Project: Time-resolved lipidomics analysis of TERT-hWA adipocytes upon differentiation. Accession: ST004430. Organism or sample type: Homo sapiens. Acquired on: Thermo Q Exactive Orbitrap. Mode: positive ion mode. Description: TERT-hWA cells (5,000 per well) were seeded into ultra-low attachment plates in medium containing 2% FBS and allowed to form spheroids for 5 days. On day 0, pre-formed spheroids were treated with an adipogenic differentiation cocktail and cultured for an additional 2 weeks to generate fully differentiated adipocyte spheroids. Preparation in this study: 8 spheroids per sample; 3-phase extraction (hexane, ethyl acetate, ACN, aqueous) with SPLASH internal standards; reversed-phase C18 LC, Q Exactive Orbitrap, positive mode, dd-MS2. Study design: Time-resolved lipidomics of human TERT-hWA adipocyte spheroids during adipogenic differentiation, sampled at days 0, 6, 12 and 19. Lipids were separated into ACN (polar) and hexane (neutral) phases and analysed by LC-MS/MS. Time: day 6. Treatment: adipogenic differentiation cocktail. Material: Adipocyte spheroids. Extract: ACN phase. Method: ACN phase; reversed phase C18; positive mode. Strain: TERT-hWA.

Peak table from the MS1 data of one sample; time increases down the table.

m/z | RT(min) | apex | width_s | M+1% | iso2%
295.9569 | 3.99 | 3.0e4 | 140 | - | -
280.2485 | 3.99 | 2.7e4 | 97 | - | -
253.1426 | 3.99 | 2.6e4 | 46 | - | -
373.2381 | 4.04 | 1.4e5 | 11 | - | -
292.8637 | 4.04 | 6.4e4 | 439 | - | -
334.2953 | 4.04 | 4.5e4 | 108 | - | -
360.2383 | 4.04 | 4.2e4 | 83 | - | -
299.2584 | 4.04 | 4.0e4 | 177 | - | -
408.2598 | 4.04 | 3.6e4 | 43 | - | -
462.1473 | 4.04 | 3.5e4 | 153 | - | -
401.4107 | 4.04 | 3.3e4 | 67 | - | -
564.8148 | 4.04 | 3.0e4 | 32 | - | -
285.0638 | 4.04 | 3.0e4 | 167 | - | -
348.2385 | 4.04 | 2.9e4 | 49 | - | -
370.3690 | 4.04 | 2.8e4 | 35 | - | -
260.1496 | 4.04 | 2.7e4 | 43 | - | -
313.2355 | 4.04 | 2.3e4 | 24 | - | -
447.2491 | 4.08 | 1.3e5 | 16 | - | -
425.2673 | 4.08 | 1.2e5 | 11 | - | -
650.4401 | 4.08 | 1.0e5 | 24 | - | -
478.4397 | 4.08 | 5.7e4 | 11 | - | -
432.7987 | 4.08 | 3.9e4 | 159 | - | -
418.8100 | 4.08 | 3.8e4 | 268 | - | -
323.1903 | 4.08 | 2.7e4 | 110 | - | -
330.2281 | 4.08 | 2.4e4 | 51 | - | -
316.1757 | 4.08 | 2.2e4 | 35 | - | -
676.4557 | 4.17 | 4.9e4 | 24 | - | -
644.8324 | 4.17 | 2.9e4 | 65 | - | -
422.3483 | 4.22 | 3.8e4 | 30 | - | -
389.2091 | 4.26 | 6.6e4 | 16 | - | -
376.3189 | 4.31 | 5.4e4 | 16 | - | -
524.4523 | 4.31 | 3.1e4 | 37 | - | -
428.3742 | 4.31 | 2.8e4 | 19 | - | -
818.7811 | 4.31 | 2.6e4 | 27 | - | -
309.2039 | 4.31 | 2.5e4 | 30 | - | -
358.3319 | 4.35 | 7.6e4 | 94 | - | -
399.3947 | 4.35 | 5.5e4 | 11 | - | -
295.1520 | 4.35 | 2.6e4 | 46 | - | -
385.3792 | 4.40 | 1.6e5 | 16 | - | -
371.1016 | 4.40 | 7.1e4 | 11 | - | -
261.2217 | 4.40 | 2.8e4 | 59 | - | -
328.2850 | 4.40 | 2.7e4 | 24 | - | -
372.3478 | 4.40 | 2.6e4 | 13 | - | -
283.2262 | 4.40 | 2.3e4 | 32 | - | -
427.3899 | 4.44 | 1.2e5 | 11 | - | -
330.3005 | 4.44 | 4.8e4 | 201 | - | -
335.2558 | 4.44 | 3.2e4 | 27 | - | -
485.3269 | 4.49 | 1.4e5 | 11 | - | -
441.3006 | 4.49 | 7.5e4 | 21 | - | -
340.2121 | 4.49 | 2.3e4 | 22 | - | -
391.3418 | 4.53 | 8.7e4 | 16 | - | -
251.1277 | 4.53 | 2.6e4 | 94 | - | -
399.1786 | 4.53 | 2.4e4 | 24 | - | -
1008.7426 | 4.58 | 6.7e4 | 11 | - | -
267.1588 | 4.58 | 2.8e4 | 134 | - | -
299.1470 | 4.58 | 2.3e4 | 35 | - | -
425.3057 | 4.62 | 8.5e4 | 11 | - | -
385.2353 | 4.62 | 8.0e4 | 99 | - | -
709.8253 | 4.62 | 2.9e4 | 24 | - | -
347.3160 | 4.66 | 1.3e5 | 13 | - | -
964.7156 | 4.66 | 9.3e4 | 11 | - | -
486.3585 | 4.66 | 3.7e4 | 35 | - | -
427.2460 | 4.66 | 3.1e4 | 29 | - | -
272.9448 | 4.66 | 2.6e4 | 56 | - | -
920.6891 | 4.71 | 1.1e5 | 8 | - | -
394.2946 | 4.71 | 4.7e4 | 46 | - | -
251.0004 | 4.71 | 3.4e4 | 94 | - | -
278.2694 | 4.71 | 2.8e4 | 35 | - | -
385.1544 | 4.71 | 2.7e4 | 40 | - | -
336.2384 | 4.71 | 2.5e4 | 46 | - | -
592.4205 | 4.75 | 9.2e4 | 11 | 114 | -
482.3254 | 4.75 | 7.1e4 | 11 | - | -
332.8402 | 4.75 | 2.6e4 | 19 | - | -
334.1864 | 4.75 | 2.5e4 | 48 | - | -
386.3266 | 4.80 | 9.2e4 | 11 | - | -
325.2717 | 4.80 | 7.3e4 | 37 | - | -
389.2094 | 4.80 | 5.9e4 | 11 | - | -
432.7991 | 4.80 | 3.3e4 | 19 | - | -
358.8543 | 4.84 | 1.3e5 | 505 | - | -
430.4092 | 4.84 | 3.7e4 | 77 | - | -
480.3893 | 4.84 | 3.1e4 | 32 | - | -
486.7980 | 4.84 | 2.9e4 | 204 | - | -
353.2481 | 4.89 | 1.5e5 | 11 | - | -
563.0695 | 4.89 | 1.3e5 | 11 | - | -
813.5736 | 4.89 | 1.2e5 | 11 | - | -
390.1960 | 4.89 | 1.2e5 | 11 | - | -
473.3822 | 4.89 | 6.2e4 | 85 | - | -
450.3795 | 4.89 | 4.2e4 | 85 | - | -
442.8276 | 4.89 | 3.6e4 | 206 | - | -
896.7979 | 4.89 | 3.4e4 | 32 | - | -
268.1547 | 4.89 | 3.2e4 | 56 | - | -
548.3942 | 4.93 | 1.5e5 | 11 | 103 | -
488.3746 | 4.93 | 4.0e4 | 62 | - | -
375.0667 | 4.93 | 3.8e4 | 214 | - | -
280.2122 | 4.93 | 3.4e4 | 263 | - | -
252.1811 | 4.93 | 3.2e4 | 226 | - | -
399.1782 | 4.93 | 3.1e4 | 13 | - | -
427.8473 | 4.93 | 3.0e4 | 48 | - | -
334.2953 | 4.93 | 2.9e4 | 26 | - | -
453.8611 | 4.93 | 2.8e4 | 32 | - | -
429.4058 | 4.98 | 1.5e5 | 118 | - | -
519.0438 | 4.98 | 1.4e5 | 11 | 75 | -
791.5608 | 4.98 | 1.4e5 | 11 | 82 | -
363.2532 | 4.98 | 1.3e5 | 123 | - | -
466.4112 | 5.02 | 4.9e4 | 40 | - | -
955.4975 | 5.02 | 3.4e4 | 16 | - | -
422.3040 | 5.02 | 3.4e4 | 37 | - | -
688.7634 | 5.02 | 2.7e4 | 62 | - | -
504.3683 | 5.07 | 1.2e5 | 11 | - | -
906.5736 | 5.07 | 3.6e4 | 21 | - | -
564.8147 | 5.07 | 3.1e4 | 21 | - | -
323.1896 | 5.07 | 2.9e4 | 19 | - | -
356.2796 | 5.11 | 1.2e5 | 118 | 24 | -
263.0819 | 5.11 | 6.4e4 | 1230 | - | -
276.1194 | 5.11 | 5.0e4 | 532 | - | -
620.7760 | 5.11 | 3.9e4 | 220 | - | -
260.1496 | 5.11 | 3.3e4 | 32 | - | -
378.2126 | 5.11 | 2.6e4 | 13 | - | -
560.8724 | 5.11 | 2.6e4 | 27 | - | -
328.2848 | 5.11 | 2.5e4 | 29 | - | -
340.3941 | 5.15 | 1.3e5 | 24 | - | -
362.3631 | 5.15 | 7.5e4 | 128 | - | -
377.2692 | 5.15 | 6.7e4 | 77 | - | -
927.5028 | 5.15 | 5.8e4 | 40 | 61 | -
479.3854 | 5.15 | 3.9e4 | 40 | - | -
495.8339 | 5.15 | 3.1e4 | 43 | - | -
406.3522 | 5.20 | 5.7e4 | 118 | - | -
496.8270 | 5.20 | 4.2e4 | 196 | - | -
392.2663 | 5.20 | 3.9e4 | 69 | - | -
911.5284 | 5.20 | 3.8e4 | 21 | - | -
285.1311 | 5.20 | 3.6e4 | 51 | - | -
327.1418 | 5.20 | 3.2e4 | 16 | - | -
486.7976 | 5.20 | 3.0e4 | 26 | - | -
408.9190 | 5.20 | 2.8e4 | 21 | - | -
317.3053 | 5.24 | 1.2e5 | 85 | - | -
399.2663 | 5.24 | 3.8e4 | 34 | - | -
906.8264 | 5.24 | 3.1e4 | 21 | - | -
357.3002 | 5.29 | 4.2e4 | 48 | - | -
339.2877 | 5.29 | 4.1e4 | 101 | - | -
262.2532 | 5.29 | 3.5e4 | 268 | - | -
444.3234 | 5.33 | 5.4e4 | 72 | - | -
360.8508 | 5.33 | 5.1e4 | 484 | - | -
307.3038 | 5.33 | 2.7e4 | 24 | - | -
399.2513 | 5.37 | 5.1e4 | 134 | - | -
458.4206 | 5.37 | 4.2e4 | 16 | - | -
766.7791 | 5.37 | 3.6e4 | 121 | - | -
281.1649 | 5.42 | 2.7e4 | 24 | - | -
310.3106 | 5.46 | 6.5e4 | 21 | - | -
330.1702 | 5.46 | 3.5e4 | 40 | - | -
278.2692 | 5.46 | 3.0e4 | 21 | - | -
381.3408 | 5.46 | 2.6e4 | 21 | - | -
524.4524 | 5.50 | 1.4e5 | 16 | - | -
328.3211 | 5.50 | 1.2e5 | 27 | - | -
464.3944 | 5.50 | 3.6e4 | 53 | - | -
691.4183 | 5.50 | 3.1e4 | 27 | - | -
290.1599 | 5.50 | 3.0e4 | 34 | - | -
631.8093 | 5.50 | 2.6e4 | 21 | - | -
451.3626 | 5.55 | 5.7e4 | 80 | - | -
378.3217 | 5.55 | 3.9e4 | 24 | - | -
309.2042 | 5.55 | 3.8e4 | 37 | - | -
253.1428 | 5.55 | 2.9e4 | 29 | - | -
498.8283 | 5.55 | 2.7e4 | 13 | - | -
473.3220 | 5.60 | 5.7e4 | 91 | - | -
340.9308 | 5.60 | 3.3e4 | 32 | - | -
378.2124 | 5.60 | 3.1e4 | 13 | - | -
480.4265 | 5.64 | 1.5e5 | 13 | - | -
391.3058 | 5.64 | 9.1e4 | 59 | - | -
359.2543 | 5.64 | 5.8e4 | 758 | - | -
819.5170 | 5.64 | 5.6e4 | 45 | - | -
299.2584 | 5.64 | 3.5e4 | 37 | - | -
326.2691 | 5.64 | 3.4e4 | 27 | - | -
426.8420 | 5.68 | 1.3e5 | 465 | - | -
334.2227 | 5.68 | 7.3e4 | 977 | - | -
478.3532 | 5.68 | 6.7e4 | 72 | - | -
481.2550 | 5.68 | 5.7e4 | 42 | - | -
416.8130 | 5.68 | 5.5e4 | 500 | - | -
413.2438 | 5.68 | 5.5e4 | 67 | - | -
484.8010 | 5.68 | 4.9e4 | 468 | - | -
524.3944 | 5.68 | 4.6e4 | 27 | - | -
379.2821 | 5.68 | 4.5e4 | 88 | - | -
356.3160 | 5.68 | 3.2e4 | 21 | - | -
332.2433 | 5.68 | 3.0e4 | 101 | - | -
339.1416 | 5.68 | 2.9e4 | 19 | - | -
436.3740 | 5.73 | 1.2e5 | 61 | - | -
563.3702 | 5.73 | 1.2e5 | 48 | - | -
436.3671 | 5.73 | 7.1e4 | 83 | - | -
391.2507 | 5.73 | 4.8e4 | 69 | - | -
798.5903 | 5.73 | 4.7e4 | 21 | - | -
436.3828 | 5.73 | 4.2e4 | 67 | - | -
436.3027 | 5.73 | 4.0e4 | 58 | - | -
294.1913 | 5.73 | 2.6e4 | 29 | - | -
436.3999 | 5.77 | 1.4e5 | 16 | - | -
507.3692 | 5.77 | 3.9e4 | 43 | - | -
330.2639 | 5.77 | 3.4e4 | 37 | - | -
606.7875 | 5.77 | 3.4e4 | 42 | - | -
293.2882 | 5.77 | 3.2e4 | 21 | - | -
472.4365 | 5.82 | 1.3e5 | 11 | - | -
430.3897 | 5.82 | 1.1e5 | 16 | - | -
444.4049 | 5.82 | 9.7e4 | 13 | - | -
461.3638 | 5.82 | 9.7e4 | 11 | 54 | -
458.4205 | 5.82 | 8.4e4 | 11 | - | -
871.5617 | 5.82 | 7.5e4 | 46 | 67 | -
362.3265 | 5.82 | 5.1e4 | 93 | - | -
295.2267 | 5.82 | 3.8e4 | 48 | - | -
276.1808 | 5.82 | 3.5e4 | 64 | - | -
251.2006 | 5.82 | 3.3e4 | 109 | - | -
568.3251 | 5.86 | 7.3e4 | 48 | - | -
533.3961 | 5.86 | 3.6e4 | 38 | - | -
280.0970 | 5.86 | 3.1e4 | 21 | - | -
674.7748 | 5.86 | 3.0e4 | 40 | - | -
401.3416 | 5.91 | 7.7e4 | 11 | - | -
405.3001 | 5.91 | 7.4e4 | 61 | - | -
402.8248 | 5.91 | 4.4e4 | 272 | - | -
491.3488 | 5.91 | 3.7e4 | 40 | - | -
688.7629 | 5.91 | 3.3e4 | 51 | - | -
280.2485 | 5.91 | 3.0e4 | 32 | - | -
420.3687 | 5.95 | 1.0e5 | 67 | 31 | -
520.3635 | 5.95 | 6.1e4 | 48 | - | -
583.2955 | 5.95 | 4.4e4 | 54 | - | -
337.2350 | 5.95 | 3.7e4 | 43 | - | -
273.1388 | 5.95 | 3.5e4 | 22 | - | -
280.2122 | 5.95 | 3.3e4 | 133 | - | -
253.2161 | 5.95 | 3.0e4 | 48 | - | -
546.4076 | 6.00 | 1.1e5 | 56 | 41 | -
562.8177 | 6.00 | 9.3e4 | 390 | - | -
478.4104 | 6.00 | 7.7e4 | 53 | - | -
1131.6186 | 6.00 | 4.9e4 | 11 | - | -
832.5788 | 6.00 | 3.8e4 | 51 | - | -
506.2101 | 6.00 | 3.3e4 | 32 | - | -
283.2261 | 6.00 | 2.9e4 | 51 | - | -
364.3062 | 6.00 | 2.6e4 | 19 | - | -
427.2824 | 6.04 | 6.3e4 | 72 | - | -
604.7907 | 6.04 | 4.6e4 | 165 | - | -
340.2119 | 6.04 | 3.5e4 | 29 | - | -
472.4884 | 6.04 | 3.4e4 | 24 | - | -
777.8124 | 6.04 | 3.3e4 | 64 | - | -
585.4765 | 6.04 | 3.0e4 | 14 | - | -
371.1013 | 6.09 | 4.5e4 | 46 | - | -
259.2055 | 6.09 | 3.0e4 | 19 | - | -
350.8223 | 6.09 | 2.9e4 | 22 | - | -
294.8658 | 6.09 | 2.8e4 | 16 | - | -
522.3115 | 6.13 | 9.2e4 | 51 | 38 | -
518.3763 | 6.13 | 8.2e4 | 48 | - | -
955.5704 | 6.13 | 7.1e4 | 11 | - | -
831.5754 | 6.13 | 6.1e4 | 59 | - | -
552.7888 | 6.13 | 4.3e4 | 414 | - | -
313.2355 | 6.13 | 2.8e4 | 24 | - | -
532.3922 | 6.18 | 1.0e5 | 53 | - | -
728.5891 | 6.18 | 8.0e4 | 11 | - | -
834.7658 | 6.18 | 3.3e4 | 38 | - | -
320.2435 | 6.18 | 3.0e4 | 32 | - | -
399.1782 | 6.18 | 3.0e4 | 56 | - | -
519.3604 | 6.22 | 1.4e5 | 53 | - | -
490.3452 | 6.22 | 1.2e5 | 54 | - | -
730.2455 | 6.22 | 1.1e5 | 13 | - | -
620.7761 | 6.22 | 3.7e4 | 141 | - | -
302.2328 | 6.22 | 3.4e4 | 123 | - | -
967.5913 | 6.27 | 1.3e5 | 19 | 54 | -
498.2619 | 6.27 | 8.3e4 | 40 | - | -
555.1777 | 6.27 | 2.6e4 | 13 | - | -
684.5628 | 6.31 | 9.2e4 | 11 | - | -
990.6677 | 6.31 | 4.8e4 | 19 | 73 | -
482.3247 | 6.31 | 4.1e4 | 51 | - | -
282.8350 | 6.31 | 3.2e4 | 29 | - | -
375.0668 | 6.35 | 3.9e4 | 248 | - | -
376.3423 | 6.35 | 3.5e4 | 61 | - | -
364.8105 | 6.35 | 2.6e4 | 48 | - | -
257.1365 | 6.40 | 3.6e4 | 24 | - | -
327.3817 | 6.40 | 3.0e4 | 27 | - | -
640.5364 | 6.44 | 8.9e4 | 11 | - | -
319.2847 | 6.44 | 2.8e4 | 43 | - | -
252.1811 | 6.49 | 3.2e4 | 98 | - | -
531.3115 | 6.53 | 1.3e5 | 11 | - | -
596.5103 | 6.53 | 9.1e4 | 13 | - | -
886.7690 | 6.53 | 3.7e4 | 77 | - | -
428.8388 | 6.58 | 4.8e4 | 449 | - | -
330.2280 | 6.58 | 3.4e4 | 19 | - | -
327.1784 | 6.58 | 2.8e4 | 16 | - | -
293.2883 | 6.58 | 2.5e4 | 21 | - | -
470.3637 | 6.62 | 1.3e5 | 48 | 32 | -
425.3056 | 6.62 | 1.2e5 | 45 | 28 | -
450.3373 | 6.62 | 9.9e4 | 11 | - | -
318.2279 | 6.62 | 6.1e4 | 765 | - | -
288.9556 | 6.62 | 4.1e4 | 37 | - | -
352.1030 | 6.62 | 3.2e4 | 50 | - | -
399.3474 | 6.66 | 3.0e4 | 32 | - | -
492.8853 | 6.66 | 2.9e4 | 40 | - | -
552.4842 | 6.71 | 8.4e4 | 16 | - | -
772.5477 | 6.71 | 3.9e4 | 27 | - | -
322.2953 | 6.71 | 2.8e4 | 19 | - | -
343.1734 | 6.71 | 2.8e4 | 21 | - | -
350.8223 | 6.80 | 3.2e4 | 19 | - | -
283.9732 | 6.80 | 2.6e4 | 24 | - | -
606.7877 | 6.84 | 3.5e4 | 101 | - | -
489.8767 | 6.84 | 2.4e4 | 29 | - | -
471.2879 | 6.89 | 1.3e5 | 40 | 32 | -
508.4581 | 6.89 | 9.3e4 | 16 | - | -
326.2541 | 6.89 | 3.4e4 | 157 | - | -
557.4461 | 6.89 | 3.2e4 | 35 | - | -
418.8102 | 6.89 | 2.8e4 | 13 | - | -
360.3240 | 6.93 | 1.4e5 | 8 | - | -
340.2121 | 6.93 | 3.0e4 | 40 | - | -
421.8892 | 6.93 | 3.0e4 | 40 | - | -
332.8402 | 6.93 | 2.7e4 | 32 | - | -
316.2849 | 6.97 | 3.1e4 | 37 | - | -
464.4315 | 7.02 | 9.6e4 | 19 | - | -
509.3252 | 7.02 | 7.8e4 | 21 | - | -
336.2383 | 7.02 | 3.7e4 | 194 | - | -
427.8471 | 7.02 | 3.7e4 | 130 | - | -
365.3460 | 7.02 | 2.7e4 | 32 | - | -
326.3421 | 7.06 | 1.1e5 | 50 | - | -
620.4324 | 7.06 | 6.9e4 | 11 | - | -
294.1917 | 7.06 | 3.2e4 | 53 | - | -
308.2072 | 7.06 | 3.1e4 | 69 | - | -
332.2434 | 7.06 | 3.1e4 | 58 | - | -
352.2333 | 7.11 | 4.8e4 | 261 | - | -
496.8269 | 7.11 | 3.6e4 | 181 | - | -
330.2281 | 7.11 | 3.1e4 | 27 | - | -
320.2437 | 7.11 | 3.1e4 | 32 | - | -
377.3270 | 7.11 | 2.7e4 | 32 | - | -
580.2288 | 7.15 | 1.4e5 | 27 | 53 | 33
269.0746 | 7.15 | 5.5e4 | 505 | - | -
371.1015 | 7.15 | 5.5e4 | 27 | - | -
445.3315 | 7.15 | 3.6e4 | 16 | - | -
330.3008 | 7.15 | 3.5e4 | 45 | - | -
708.8209 | 7.20 | 6.1e4 | 360 | - | -
350.2176 | 7.20 | 5.3e4 | 428 | - | -
293.2883 | 7.20 | 2.7e4 | 19 | - | -
283.1756 | 7.20 | 2.7e4 | 21 | - | -
420.4054 | 7.24 | 1.1e5 | 24 | - | -
1187.6811 | 7.24 | 5.9e4 | 11 | - | -
448.4003 | 7.24 | 5.9e4 | 45 | - | -
673.5288 | 7.24 | 5.1e4 | 19 | - | -
339.1418 | 7.24 | 3.6e4 | 64 | - | -
759.5029 | 7.24 | 3.5e4 | 16 | - | -
374.2541 | 7.24 | 2.5e4 | 13 | - | -
340.3579 | 7.24 | 2.5e4 | 19 | - | -
1138.7571 | 7.28 | 9.7e4 | 11 | 82 | -
294.2642 | 7.28 | 3.9e4 | 144 | - | -
684.8039 | 7.33 | 5.0e4 | 352 | - | -
521.4406 | 7.33 | 3.6e4 | 32 | - | -
316.1756 | 7.33 | 3.4e4 | 77 | - | -
284.2224 | 7.33 | 3.3e4 | 29 | - | -
510.3563 | 7.37 | 9.9e4 | 40 | - | -
676.4920 | 7.37 | 6.2e4 | 24 | - | -
774.5648 | 7.37 | 2.8e4 | 21 | - | -
859.6067 | 7.42 | 1.2e5 | 37 | 55 | -
534.4527 | 7.42 | 8.7e4 | 43 | 39 | -
630.8050 | 7.42 | 7.5e4 | 368 | - | -
709.8255 | 7.42 | 4.6e4 | 194 | - | -
820.7785 | 7.42 | 3.1e4 | 43 | - | -
323.1905 | 7.42 | 3.1e4 | 74 | - | -
492.3679 | 7.42 | 3.0e4 | 27 | - | -
534.3952 | 7.46 | 1.2e5 | 11 | - | -
494.8299 | 7.46 | 1.1e5 | 451 | - | -
535.3991 | 7.46 | 7.3e4 | 13 | - | -
573.8504 | 7.46 | 6.6e4 | 342 | - | -
776.8074 | 7.46 | 5.3e4 | 237 | - | -
719.8546 | 7.46 | 4.9e4 | 210 | - | -
536.8033 | 7.46 | 4.8e4 | 266 | - | -
800.5810 | 7.46 | 3.9e4 | 19 | - | -
418.8102 | 7.46 | 3.6e4 | 29 | - | -
564.8148 | 7.46 | 3.5e4 | 133 | - | -
272.9450 | 7.46 | 3.3e4 | 96 | - | -
348.2022 | 7.46 | 3.3e4 | 43 | - | -
453.8614 | 7.46 | 3.0e4 | 16 | - | -
830.8082 | 7.46 | 3.0e4 | 27 | - | -
295.1157 | 7.46 | 2.9e4 | 50 | - | -
548.4683 | 7.51 | 1.3e5 | 43 | 39 | -
520.4370 | 7.51 | 9.1e4 | 48 | - | -
376.3789 | 7.51 | 7.2e4 | 35 | - | -
616.8163 | 7.51 | 6.3e4 | 360 | - | -
750.7943 | 7.51 | 6.2e4 | 315 | - | -
694.8329 | 7.51 | 5.9e4 | 294 | - | -
377.3267 | 7.51 | 3.5e4 | 29 | - | -
352.2483 | 7.51 | 3.3e4 | 19 | - | -
292.1101 | 7.51 | 3.0e4 | 19 | - | -
572.8470 | 7.55 | 9.8e4 | 376 | - | -
317.8858 | 7.55 | 4.4e4 | 366 | - | -
447.3799 | 7.55 | 3.8e4 | 16 | - | -
399.2504 | 7.55 | 3.6e4 | 125 | - | -
489.8764 | 7.55 | 3.4e4 | 21 | - | -
313.2356 | 7.55 | 3.4e4 | 125 | - | -
576.8447 | 7.55 | 3.1e4 | 35 | - | -
283.9732 | 7.55 | 3.0e4 | 56 | - | -
252.9974 | 7.55 | 2.9e4 | 40 | - | -
699.7966 | 7.55 | 2.5e4 | 24 | - | -
571.3788 | 7.59 | 5.4e4 | 11 | - | -
672.7785 | 7.59 | 3.0e4 | 56 | - | -
631.8092 | 7.59 | 3.0e4 | 50 | - | -
472.4379 | 7.64 | 6.0e4 | 29 | - | -
328.2484 | 7.64 | 3.6e4 | 258 | - | -
350.8223 | 7.64 | 3.0e4 | 24 | - | -
504.8591 | 7.68 | 1.4e5 | 384 | - | -
548.8289 | 7.68 | 8.2e4 | 390 | - | -
411.1725 | 7.68 | 3.6e4 | 74 | - | -
557.4456 | 7.68 | 3.1e4 | 69 | - | -
563.8218 | 7.68 | 3.0e4 | 151 | - | -
282.8350 | 7.68 | 3.0e4 | 11 | - | -
902.7539 | 7.68 | 2.8e4 | 24 | - | -
